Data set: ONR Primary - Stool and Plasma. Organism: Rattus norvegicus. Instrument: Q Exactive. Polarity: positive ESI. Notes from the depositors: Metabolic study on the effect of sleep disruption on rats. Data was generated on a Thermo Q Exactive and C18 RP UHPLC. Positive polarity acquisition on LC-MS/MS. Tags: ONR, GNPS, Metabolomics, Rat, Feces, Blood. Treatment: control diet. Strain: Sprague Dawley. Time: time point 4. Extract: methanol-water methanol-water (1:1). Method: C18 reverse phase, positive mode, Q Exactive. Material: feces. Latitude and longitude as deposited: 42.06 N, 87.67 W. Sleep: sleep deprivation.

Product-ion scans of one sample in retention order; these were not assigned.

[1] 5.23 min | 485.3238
(53.8949) 24
(122.8599) 25
(213.9535) 25
(307.3737) 38
(442.2285) 26
(459.4579) 28
(463.2201) 29
(467.2678) 118
(485.3306) 1000

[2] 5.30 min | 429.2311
(75.0269) 152
(81.0704) 161
(95.0858) 143
(107.0859) 156
(109.1016) 172
(145.1011) 113
(161.1323) 113
(411.2874) 134
(411.3300) 123
(429.2263) 1000

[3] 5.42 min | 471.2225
(80.9484) 398
(413.2662) 83
(435.2477) 1000
(436.2516) 93
(447.2403) 90
(448.2440) 46
(453.2953) 43
(465.2522) 75
(466.2552) 37

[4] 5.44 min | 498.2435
(52.9486) 42
(86.0667) 53
(91.8966) 88
(107.9669) 243
(413.2659) 1000
(414.2691) 115
(435.2467) 373

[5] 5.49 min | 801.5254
(411.2500) 1000
(412.2533) 412
(413.2649) 805
(414.2687) 99

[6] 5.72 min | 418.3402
(95.0862) 474
(107.0861) 561
(109.1013) 718
(123.1168) 409
(133.1010) 482
(135.1167) 671
(161.1324) 461
(215.1794) 438
(263.1649) 1000
(321.7403) 439

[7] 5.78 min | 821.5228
(429.2301) 281
(430.2359) 57
(447.2415) 1000
(448.2452) 198
(465.2522) 108
(470.2579) 36

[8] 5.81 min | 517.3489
(54.9036) 33
(73.9626) 37
(135.1176) 37
(150.1256) 32
(251.9230) 47
(263.2246) 48
(499.3407) 164
(517.3473) 1000

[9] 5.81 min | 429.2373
(69.0706) 112
(95.0861) 193
(107.0857) 130
(109.1016) 179
(149.0961) 229
(150.0990) 116
(151.0750) 215
(173.1325) 95
(271.2048) 130
(429.2312) 1000

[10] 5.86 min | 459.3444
(81.0703) 102
(95.0861) 102
(107.0860) 152
(109.1013) 109
(119.0852) 106
(121.1012) 124
(135.1167) 106
(149.0959) 138
(441.3355) 148
(459.3472) 1000

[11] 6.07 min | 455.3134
(84.9924) 62
(95.0862) 82
(107.8538) 68
(109.1016) 76
(121.1005) 101
(205.7803) 71
(373.9516) 64
(373.9996) 64
(425.1648) 74
(455.3106) 1000

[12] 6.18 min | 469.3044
(223.0205) 74
(405.3079) 1000
(406.3130) 103
(469.3069) 858

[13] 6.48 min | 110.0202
(67.0550) 100
(67.9356) 49
(68.9434) 39
(81.0705) 39
(87.0046) 1000
(88.0048) 56
(96.0098) 182
(97.0100) 133
(105.0034) 37

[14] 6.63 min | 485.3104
(78.9278) 726
(79.9141) 722
(125.0789) 795
(125.0881) 814
(173.2022) 861
(175.9969) 813
(228.1288) 1000
(299.2018) 966
(323.7461) 909
(419.3000) 905

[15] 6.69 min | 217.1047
(78.8754) 63
(107.0855) 85
(109.1013) 141
(121.1012) 180
(122.1047) 76
(135.1171) 124
(147.1170) 153
(161.1326) 207
(217.1045) 1000

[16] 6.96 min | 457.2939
(88.9745) 278
(95.0862) 366
(115.0369) 1000
(121.1013) 797
(167.9333) 330
(209.1838) 350
(290.0489) 376
(372.9191) 315

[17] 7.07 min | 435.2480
(50.9503) 55
(50.9976) 54
(61.9775) 65
(70.9239) 72
(133.0036) 79
(270.1211) 76
(299.1948) 148
(435.2465) 1000

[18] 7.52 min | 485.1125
(72.8998) 35
(98.9365) 41
(100.8765) 40
(327.0415) 41
(485.1129) 1000

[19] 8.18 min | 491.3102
(106.0599) 31
(106.0674) 32
(158.9709) 25
(167.1166) 32
(216.9341) 27
(296.8989) 34
(341.2417) 283
(464.8560) 33
(491.3102) 1000

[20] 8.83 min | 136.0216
(91.0547) 47
(94.0403) 69
(107.9005) 44
(109.0765) 96
(116.0757) 75
(136.0216) 1000

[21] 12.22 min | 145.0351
(84.9602) 121
(97.0080) 94
(102.9705) 33
(121.9662) 118
(122.0193) 1000
(145.0351) 54

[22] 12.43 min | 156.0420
(72.9377) 737
(74.0970) 147
(90.9481) 335
(108.9584) 111
(113.9638) 1000
(114.9653) 71
(115.9646) 84
(130.0627) 86
(131.9742) 776
(156.0419) 895
